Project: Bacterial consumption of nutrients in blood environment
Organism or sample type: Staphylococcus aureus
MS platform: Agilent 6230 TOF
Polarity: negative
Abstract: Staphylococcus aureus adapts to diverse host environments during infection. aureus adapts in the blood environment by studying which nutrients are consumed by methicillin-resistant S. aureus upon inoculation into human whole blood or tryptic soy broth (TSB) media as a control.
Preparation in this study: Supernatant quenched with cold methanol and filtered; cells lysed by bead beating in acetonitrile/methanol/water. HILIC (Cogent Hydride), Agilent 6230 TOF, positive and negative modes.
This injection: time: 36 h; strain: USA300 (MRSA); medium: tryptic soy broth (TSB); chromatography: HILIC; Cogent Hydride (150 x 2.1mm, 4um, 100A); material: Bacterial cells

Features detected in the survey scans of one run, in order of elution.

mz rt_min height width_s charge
375.138 11.69 2.7e4 16 -
600.322 11.69 2.3e4 9 1
588.331 11.69 2.0e4 15 -
216.134 11.69 1.8e4 11 -
388.217 11.69 1.7e4 10 -
535.247 11.69 1.5e4 17 -
394.185 11.69 1.4e4 14 -
666.294 11.69 1.3e4 8 -
567.234 11.69 1.2e4 20 -
616.313 11.69 9.5e3 13 -
218.961 11.69 9.4e3 19 -
648.334 11.69 8.9e3 21 -
649.334 11.69 8.6e3 9 -
679.407 11.69 8.5e3 12 -
841.365 11.69 7.0e3 13 1
408.201 11.70 3.5e4 20 1
513.301 11.70 1.7e4 12 -
366.136 11.70 1.5e4 8 -
443.126 11.70 1.5e4 18 -
479.238 11.70 8.9e3 23 -
610.316 11.70 7.7e3 11 -
298.149 11.70 6.3e3 5 -
86.987 11.70 6.1e3 18 -
604.316 11.70 6.0e3 13 -
512.217 11.72 4.1e4 10 1
232.129 11.72 3.9e4 8 -
704.309 11.72 3.3e4 13 1
752.386 11.72 1.9e4 8 1
350.182 11.72 1.2e4 9 -
774.366 11.72 8.7e3 11 -
502.189 11.74 3.9e4 14 1
268.102 11.74 3.8e4 10 -
346.127 11.74 2.3e4 19 -
889.463 11.74 2.3e4 6 1
473.270 11.74 2.0e4 17 -
911.446 11.74 1.9e4 6 1
636.406 11.74 1.6e4 20 1
478.244 11.74 1.5e4 18 -
529.211 11.74 1.4e4 11 -
89.024 11.74 1.3e4 29 -
270.105 11.74 1.3e4 10 -
570.176 11.74 1.2e4 8 -
648.193 11.74 8.2e3 7 -
519.268 11.74 7.9e3 9 -
638.163 11.74 7.1e3 7 -
499.283 11.74 6.8e3 14 -
669.387 11.74 6.7e3 13 -
609.770 11.74 6.7e3 6 -
709.342 11.74 6.5e3 14 -
386.161 11.74 6.1e3 8 -
654.364 11.75 5.1e4 19 1
410.197 11.75 1.1e4 16 -
248.039 11.75 8.3e3 22 -
112.039 11.77 3.0e4 25 -
383.169 11.77 1.8e4 9 -
464.206 11.77 9.8e3 8 -
542.217 11.77 9.4e3 14 -
111.860 11.77 8.8e3 9 -
801.368 11.77 6.5e3 19 -
531.260 11.79 4.3e4 10 1
424.197 11.79 2.4e4 13 1
606.283 11.79 1.7e4 17 1
353.160 11.79 1.5e4 18 -
57.976 11.79 1.5e4 25 -
393.181 11.79 8.3e3 9 -
465.222 11.79 8.2e3 11 -
431.179 11.79 7.8e3 15 -
65.999 11.79 6.1e3 21 -
378.187 11.80 1.5e4 13 -
551.254 11.80 1.2e4 5 -
399.165 11.80 1.2e4 10 -
435.141 11.80 7.0e3 9 -
303.165 11.80 6.7e3 12 -
379.190 11.80 6.4e3 11 -
240.092 11.82 2.3e4 11 -
316.111 11.82 2.3e4 8 -
286.949 11.82 2.0e4 13 -
339.144 11.82 1.9e4 10 -
629.259 11.82 1.7e4 9 1
172.941 11.82 1.7e4 18 -
440.212 11.82 1.5e4 18 -
753.366 11.82 1.2e4 7 -
422.211 11.82 1.2e4 14 -
90.129 11.82 9.8e3 13 -
370.147 11.84 2.4e4 17 -
369.153 11.84 1.5e4 9 -
323.147 11.84 1.2e4 10 -
771.278 11.84 1.1e4 10 -
371.149 11.84 9.9e3 6 -
716.323 11.84 9.1e3 7 2
793.259 11.84 8.6e3 7 1
1064.484 11.84 8.4e3 16 1
495.233 11.84 8.2e3 14 -
338.094 11.84 7.7e3 10 -
325.143 11.84 6.6e3 4 -
333.176 11.84 6.3e3 10 -
132.921 11.85 2.2e4 48 1
365.109 11.85 2.1e4 20 -
749.296 11.85 2.0e4 8 1
280.962 11.85 1.3e4 15 -
1042.503 11.85 1.2e4 10 1
278.964 11.85 1.0e4 15 -
282.959 11.85 9.0e3 21 -
211.082 11.85 8.0e3 14 -
850.342 11.85 7.9e3 9 -
341.140 11.85 6.9e3 14 -
1086.466 11.85 6.8e3 16 1
727.313 11.85 6.1e3 8 -
402.198 11.89 2.2e4 19 -
443.014 11.89 8.0e3 8 -
407.174 11.89 7.8e3 7 -
616.295 11.89 6.8e3 7 -
778.480 11.90 1.0e4 11 1
278.128 11.90 7.1e3 12 -
144.922 11.92 4.5e4 48 1
134.890 11.92 3.4e4 12 1
242.149 11.92 6.3e3 12 -
237.983 11.94 4.6e4 44 -
134.865 11.94 4.2e4 12 -
278.125 11.94 9.3e3 9 -
747.315 11.94 6.2e3 6 -
913.457 11.94 6.0e3 13 1
246.851 11.95 1.4e4 8 -
175.827 11.95 1.3e4 9 -
112.936 11.95 1.3e4 12 -
250.847 11.95 1.1e4 13 -
173.830 11.97 3.9e4 10 -
760.398 11.97 2.1e4 15 1
248.850 11.97 1.5e4 10 -
677.274 11.97 7.8e3 7 1
180.861 11.99 3.1e4 13 -
178.863 11.99 2.8e4 11 -
182.859 11.99 2.2e4 12 1
136.867 11.99 2.2e4 10 -
90.135 11.99 1.0e4 7 -
138.868 11.99 8.9e3 14 -
148.949 11.99 7.2e3 18 -
173.925 12.00 6.7e3 15 -
541.251 12.02 1.2e4 18 1
721.388 12.02 8.1e3 10 1
619.267 12.02 6.6e3 17 -
132.867 12.04 4.0e4 53 -
519.268 12.04 1.6e4 17 -
240.854 12.04 1.3e4 33 -
163.895 12.04 1.2e4 37 -
551.280 12.04 1.1e4 16 -
498.211 12.04 1.0e4 14 -
126.880 12.04 1.0e4 14 -
187.860 12.04 8.5e3 24 -
232.918 12.04 7.9e3 11 -
521.266 12.04 7.7e3 20 -
442.183 12.04 7.5e3 17 -
868.417 12.04 6.4e3 11 1
161.841 12.05 1.7e4 33 -
800.429 12.05 1.6e4 16 1
242.942 12.05 9.2e3 17 -
111.865 12.05 7.7e3 11 -
128.877 12.05 7.3e3 11 -
452.212 12.05 7.2e3 10 -
959.989 12.05 6.4e3 68 -
622.319 12.05 6.1e3 18 -
174.955 12.07 3.5e4 16 -
384.224 12.07 3.2e4 17 1
238.857 12.07 1.8e4 19 -
90.130 12.07 1.0e4 8 -
591.308 12.07 7.3e3 20 -
523.324 12.09 4.0e4 15 1
420.200 12.09 2.0e4 18 -
163.838 12.09 1.6e4 33 -
581.278 12.09 1.1e4 20 -
647.334 12.09 8.3e3 12 -
422.199 12.09 7.7e3 19 -
166.924 12.09 6.6e3 34 -
165.835 12.09 6.4e3 35 -
559.300 12.10 1.6e4 18 1
836.411 12.10 9.2e3 16 1
858.388 12.12 9.8e3 16 1
583.273 12.12 7.1e3 23 -
995.493 12.14 2.2e4 12 1
748.312 12.14 1.1e4 8 -
302.132 12.14 6.3e3 7 -
313.187 12.15 1.0e4 13 -
849.358 12.15 9.4e3 7 -
1021.601 12.15 8.7e3 13 -
349.163 12.17 1.9e4 16 1
502.225 12.19 7.9e3 8 1
365.108 12.20 6.9e3 11 -
421.202 12.20 6.1e3 22 -
491.239 12.20 5.9e3 16 -
251.112 12.22 1.4e4 15 1
527.236 12.22 1.3e4 16 -
537.264 12.22 8.2e3 17 -
707.373 12.22 6.5e3 16 1
529.236 12.24 6.2e3 16 1
740.332 12.25 2.7e4 10 1
798.292 12.25 1.1e4 11 1
396.165 12.25 7.7e3 10 -
693.331 12.27 1.1e4 9 1
116.927 12.27 8.2e3 67 -
557.304 12.28 1.2e4 11 1
486.267 12.30 1.9e4 9 1
112.936 12.30 1.3e4 16 -
829.386 12.30 9.0e3 9 1
205.839 12.30 8.8e3 22 -
631.328 12.30 8.1e3 13 1
155.865 12.30 7.0e3 27 -
522.244 12.30 7.0e3 12 1
546.278 12.32 1.2e4 13 -
762.347 12.32 7.3e3 10 1
134.890 12.33 3.6e4 28 -
543.288 12.33 1.8e4 8 1
915.435 12.33 9.5e3 8 1
483.199 12.33 8.3e3 9 -
793.257 12.33 8.0e3 8 1
524.229 12.33 6.5e3 7 -
475.194 12.33 6.4e3 10 -
735.295 12.35 2.9e4 8 1
136.886 12.35 1.5e4 18 1
745.324 12.35 1.2e4 8 1
775.304 12.35 7.9e3 7 1
797.281 12.35 7.2e3 10 -
813.307 12.35 6.6e3 8 -
803.282 12.35 6.4e3 8 -
309.086 12.37 2.3e4 14 1
387.103 12.37 1.8e4 16 -
937.417 12.37 6.4e3 11 1
257.818 12.38 1.9e4 20 1
197.807 12.38 8.7e3 26 -
207.836 12.38 7.0e3 37 -
182.030 12.38 6.7e3 53 -
153.867 12.40 9.4e3 30 -
195.810 12.40 7.4e3 22 -
166.832 12.42 2.3e4 34 1
255.821 12.42 2.0e4 21 -
136.862 12.42 1.7e4 27 -
1080.605 12.42 1.6e4 7 1
134.865 12.43 4.3e4 28 -
158.845 12.43 3.9e4 33 -
1037.995 12.45 6.6e3 9 -
232.923 12.47 8.7e3 17 -
327.141 12.48 5.1e4 8 1
310.150 12.48 1.9e4 9 -
264.144 12.48 6.8e3 10 -
502.244 12.50 3.7e4 9 1
98.957 12.50 1.3e4 23 -
826.403 12.50 9.6e3 6 1
154.912 12.50 6.9e3 16 -
429.165 12.52 8.3e3 5 -
521.251 12.52 8.2e3 7 -
660.302 12.52 6.0e3 7 -
630.345 12.53 3.3e4 5 1
700.336 12.53 2.0e4 5 1
652.328 12.53 1.7e4 5 -
420.200 12.53 7.2e3 5 -
335.057 12.55 2.7e4 15 -
413.065 12.55 1.8e4 6 1
491.082 12.55 1.1e4 7 1
337.050 12.55 9.6e3 8 -
537.173 12.55 8.1e3 6 -
829.334 12.55 7.6e3 5 -
615.189 12.55 6.6e3 8 1
164.944 12.57 3.6e4 23 -
210.962 12.57 1.5e4 8 -
263.096 12.57 1.5e4 8 -
592.283 12.57 6.8e3 5 -
540.189 12.57 6.1e3 6 -
460.222 12.58 3.2e4 5 1
155.011 12.58 2.7e4 39 -
357.038 12.58 1.4e4 23 -
157.009 12.58 9.7e3 40 -
355.005 12.58 7.2e3 27 -
236.968 12.58 6.9e3 47 -
222.902 12.58 6.3e3 8 -
353.008 12.60 1.1e4 19 -
129.975 12.60 1.1e4 17 -
232.931 12.60 8.3e3 13 -
305.078 12.62 4.1e4 23 1
531.258 12.62 9.7e3 4 -
306.926 12.62 7.6e3 20 -
126.954 12.62 7.2e3 26 -
323.069 12.62 6.6e3 25 -
475.190 12.63 9.1e3 21 -
743.332 12.65 7.7e3 7 -
670.358 12.67 7.4e3 5 -
660.807 12.68 4.2e4 5 2
671.798 12.68 2.7e4 5 2
682.790 12.68 1.5e4 5 2
1179.562 12.68 9.5e3 5 -
693.781 12.68 7.8e3 5 2
600.270 12.68 6.6e3 6 2
823.392 12.73 3.0e4 4 -
444.209 12.73 2.3e4 5 1
892.396 12.73 2.1e4 4 1
581.305 12.73 2.0e4 4 1
783.383 12.73 1.1e4 4 -
542.246 12.73 8.8e3 7 -
845.374 12.73 7.7e3 4 -
800.384 12.73 7.1e3 5 -
629.361 12.75 5.1e4 4 -
282.156 12.75 2.4e4 5 -
674.325 12.75 2.3e4 5 1
318.133 12.75 2.2e4 4 -
855.565 12.75 1.6e4 4 1
742.443 12.75 1.5e4 4 -
557.293 12.75 1.1e4 5 -
884.455 12.75 1.0e4 5 1
537.300 12.75 8.7e3 4 -
934.552 12.75 7.9e3 4 -
717.335 12.75 6.7e3 4 -
84.007 12.75 6.5e3 23 -
509.282 12.77 2.6e4 4 -
473.307 12.77 2.3e4 4 -
639.293 12.77 1.9e4 4 1
435.244 12.77 1.9e4 4 -
511.276 12.77 1.5e4 4 -
1158.094 12.77 1.2e4 25 1
383.204 12.77 9.0e3 4 -
536.293 12.77 6.0e3 5 -
530.296 12.78 3.3e4 3 -
431.217 12.78 2.6e4 5 1
475.287 12.78 2.1e4 4 -
154.972 12.78 2.0e4 34 -
410.218 12.78 1.9e4 5 -
204.969 12.78 1.7e4 35 -
579.324 12.78 1.5e4 5 -
396.234 12.78 1.5e4 4 -
422.252 12.78 1.4e4 5 -
381.222 12.78 8.3e3 4 -
408.236 12.78 8.1e3 4 -
424.247 12.78 6.3e3 4 -
628.273 12.80 1.3e4 4 -
606.290 12.80 1.2e4 7 -
644.338 12.80 8.6e3 4 1
366.190 12.80 6.5e3 5 -
369.194 12.80 6.5e3 7 -
380.206 12.80 6.1e3 4 -
134.868 12.82 2.2e4 4 -
593.340 12.82 1.2e4 4 -
581.289 12.82 8.8e3 5 -
232.927 12.82 7.4e3 7 -
544.299 12.82 6.0e3 7 -
170.833 12.83 3.1e4 9 -
172.830 12.83 2.7e4 9 -
168.835 12.83 2.3e4 9 -
528.269 12.83 1.2e4 8 1
572.321 12.83 7.6e3 6 -
805.431 12.85 2.4e4 5 1
758.439 12.85 8.8e3 5 -
677.371 12.85 6.9e3 6 -
434.228 12.87 1.1e4 4 -
436.227 12.87 6.2e3 4 -
584.221 12.87 6.0e3 4 -
574.191 12.88 1.7e4 5 1
754.330 12.88 1.0e4 4 -
705.232 12.88 6.3e3 5 1
1037.988 12.93 8.0e3 7 -
757.455 12.93 6.7e3 4 -
399.237 12.97 7.6e3 5 -
1011.508 12.98 2.0e4 5 1
485.225 12.98 1.6e4 6 1
838.453 12.98 8.1e3 6 2
663.268 12.98 7.5e3 5 -
1033.491 13.00 1.2e4 6 -
781.422 13.05 2.0e4 6 1
1021.604 13.05 9.1e3 10 -
745.445 13.05 6.4e3 5 -
885.504 13.08 8.3e3 6 1
152.978 13.08 7.7e3 31 -
757.447 13.10 4.3e4 5 1
592.274 13.10 7.4e3 7 2
246.948 13.12 2.6e4 8 -
196.943 13.15 2.9e4 41 -
324.941 13.15 2.8e4 42 1
622.284 13.15 1.1e4 5 1
231.953 13.17 6.0e3 36 -
214.960 13.18 1.3e4 41 -
1037.996 13.18 7.9e3 24 -
885.398 13.20 6.2e3 6 -
212.963 13.22 1.7e4 43 -
198.943 13.22 1.2e4 35 -
291.942 13.22 7.2e3 134 -
323.070 13.22 6.8e3 290 -
359.104 13.25 6.7e3 11 -
290.941 13.27 4.5e4 153 -
134.864 13.27 2.6e4 181 -
264.937 13.28 1.3e4 188 -
90.130 13.28 1.3e4 12 -
222.983 13.28 8.5e3 47 -
308.939 13.30 1.8e4 113 -
154.909 13.30 7.3e3 10 -
134.891 13.32 3.4e4 160 -
246.925 13.32 2.7e4 31 -
357.036 13.32 1.2e4 73 1
298.924 13.32 7.2e3 6 -
253.827 13.32 6.8e3 19 -
136.888 13.33 1.3e4 135 -
168.948 13.35 1.8e4 39 -
274.953 13.35 1.5e4 40 -
254.964 13.37 6.6e3 16 -
186.916 13.38 8.0e3 35 -
